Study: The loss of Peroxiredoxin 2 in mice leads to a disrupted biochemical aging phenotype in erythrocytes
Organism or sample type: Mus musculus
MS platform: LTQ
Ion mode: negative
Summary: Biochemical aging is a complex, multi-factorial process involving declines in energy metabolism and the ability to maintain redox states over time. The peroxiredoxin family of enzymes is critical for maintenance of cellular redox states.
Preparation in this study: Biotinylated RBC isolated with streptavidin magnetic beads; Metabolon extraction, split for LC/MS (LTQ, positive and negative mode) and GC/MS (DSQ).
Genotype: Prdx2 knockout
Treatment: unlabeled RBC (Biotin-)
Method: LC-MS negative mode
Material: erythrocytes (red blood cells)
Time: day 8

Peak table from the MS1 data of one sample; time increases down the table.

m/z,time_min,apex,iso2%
218.2,5.61,6.3e3,-
592.7,5.61,5.7e3,-
442.5,5.61,1.5e4,-
440.4,5.61,1.5e4,-
869.4,5.61,1.4e4,-
309.4,5.61,1.4e4,-
223.3,5.61,1.3e4,-
268.5,5.61,1.3e4,-
231.2,5.61,1.2e4,-
518.5,5.61,1.2e4,-
414.0,5.61,1.2e4,-
455.4,5.61,1.2e4,-
118.1,5.61,1.1e4,-
953.5,5.61,1.1e4,-
816.4,5.61,9.6e3,-
655.6,5.61,9.1e3,-
576.1,5.61,6.9e3,-
837.6,5.62,1.6e4,-
155.2,5.62,1.5e4,-
747.9,5.62,1.4e4,-
450.3,5.62,1.4e4,-
356.5,5.62,1.4e4,-
652.6,5.62,1.3e4,-
888.3,5.62,1.1e4,-
361.2,5.62,8.6e3,-
194.2,5.62,7.2e3,-
967.8,5.62,6.4e3,-
156.2,5.62,5.2e3,-
621.5,5.62,4.5e3,-
732.7,5.62,3.0e3,-
885.7,5.62,1.4e4,-
349.0,5.62,1.3e4,-
793.6,5.62,1.3e4,-
419.7,5.62,1.2e4,-
491.0,5.62,1.2e4,-
596.6,5.62,1.2e4,-
413.1,5.62,9.6e3,-
139.1,5.62,8.9e3,-
814.8,5.62,7.6e3,-
192.1,5.62,7.4e3,-
587.7,5.62,7.2e3,-
202.3,5.62,6.8e3,-
376.3,5.62,6.1e3,-
100.2,5.62,5.9e3,-
676.6,5.62,5.8e3,-
688.4,5.62,5.7e3,-
617.0,5.62,4.6e3,-
511.0,5.63,5.4e3,-
965.9,5.63,4.1e3,-
312.3,5.64,1.2e4,-
481.5,5.64,1.1e4,-
343.2,5.64,1.0e4,-
596.2,5.64,8.2e3,-
740.5,5.64,4.7e3,-
746.6,5.64,3.8e3,-
615.0,5.64,1.4e4,-
570.1,5.64,8.8e3,-
693.5,5.64,7.5e3,-
107.9,5.64,7.1e3,-
904.4,5.64,6.7e3,-
879.2,5.64,5.0e3,-
628.8,5.65,1.4e4,-
153.1,5.65,1.1e4,-
802.7,5.65,1.0e4,-
771.8,5.65,1.0e4,-
419.2,5.65,9.9e3,-
234.2,5.65,9.5e3,-
642.3,5.65,9.4e3,-
196.2,5.65,8.1e3,-
678.4,5.65,7.7e3,-
850.5,5.65,6.6e3,-
394.8,5.65,6.6e3,-
224.2,5.65,6.5e3,-
608.7,5.65,6.5e3,-
872.3,5.65,5.9e3,-
744.7,5.65,5.8e3,-
882.5,5.65,5.1e3,-
794.7,5.65,4.8e3,-
523.8,5.65,4.7e3,-
689.6,5.65,3.7e3,-
392.5,5.66,1.6e4,-
420.5,5.66,1.1e4,-
210.2,5.66,1.1e4,-
580.1,5.66,1.0e4,-
430.6,5.66,8.9e3,-
776.6,5.66,8.2e3,-
495.3,5.66,7.0e3,-
226.2,5.66,6.2e3,-
623.9,5.66,5.0e3,-
449.3,5.66,4.7e3,-
750.7,5.66,3.7e3,-
132.4,5.66,1.5e4,-
887.2,5.66,1.3e4,-
845.9,5.66,8.0e3,-
197.1,5.66,6.5e3,-
664.7,5.66,6.2e3,-
400.1,5.66,6.0e3,-
598.0,5.66,5.5e3,-
703.7,5.66,5.1e3,-
247.4,5.66,4.6e3,-
